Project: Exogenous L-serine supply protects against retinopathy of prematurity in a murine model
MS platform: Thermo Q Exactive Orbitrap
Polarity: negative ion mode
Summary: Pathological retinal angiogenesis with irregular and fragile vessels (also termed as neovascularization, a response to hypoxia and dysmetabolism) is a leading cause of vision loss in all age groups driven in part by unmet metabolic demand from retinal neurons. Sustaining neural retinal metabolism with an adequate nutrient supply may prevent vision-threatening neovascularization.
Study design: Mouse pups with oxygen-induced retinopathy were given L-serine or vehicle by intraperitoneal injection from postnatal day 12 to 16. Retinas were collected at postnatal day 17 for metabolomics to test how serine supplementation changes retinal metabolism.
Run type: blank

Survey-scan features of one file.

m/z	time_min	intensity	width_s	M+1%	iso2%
129.018	14.40	1.7e4	58	-	-
175.061	14.40	1.0e4	12	-	-
87.008	14.40	9.7e3	22	-	-
314.898	14.40	7.1e3	22	-	-
121.028	14.45	1.5e4	319	-	-
164.034	14.45	7.1e3	52	-	-
94.962	14.49	3.9e4	22	-	-
132.866	14.49	6.9e3	51	-	-
236.920	14.56	1.1e4	70	-	-
163.023	14.58	8.6e3	28	-	-
174.077	14.58	7.6e3	17	-	-
78.973	14.58	6.6e3	58	-	-
118.992	14.61	1.3e4	18	-	-
76.956	14.61	1.1e4	25	-	-
106.020	14.61	1.1e4	22	-	-
154.911	14.61	1.0e4	22	-	-
161.046	14.61	9.7e3	14	-	-
286.911	14.61	8.4e3	40	-	-
162.077	14.61	7.0e3	41	-	-
135.066	14.61	6.6e3	65	-	-
84.459	14.61	6.5e3	28	-	-
172.915	14.63	2.2e4	17	-	-
147.028	14.63	1.5e4	15	-	-
172.999	14.68	1.8e4	23	-	-
119.040	14.68	1.3e4	54	-	-
106.060	14.68	8.4e3	12	-	-
154.981	14.70	1.1e4	51	-	-
278.000	14.70	7.0e3	109	-	-
196.901	14.72	1.3e4	43	-	-
124.006	14.79	1.9e4	175	-	-
120.019	14.81	3.7e4	156	-	-
118.992	14.81	1.5e4	76	-	-
159.066	14.90	3.3e4	32	-	-
462.066	14.90	2.2e4	10	-	-
535.084	14.90	2.0e4	12	47	-
161.045	14.90	1.7e4	11	-	-
121.039	14.90	1.6e4	76	-	-
269.517	14.90	1.5e4	8	-	-
116.024	14.90	1.5e4	19	-	-
158.046	14.90	1.0e4	29	-	-
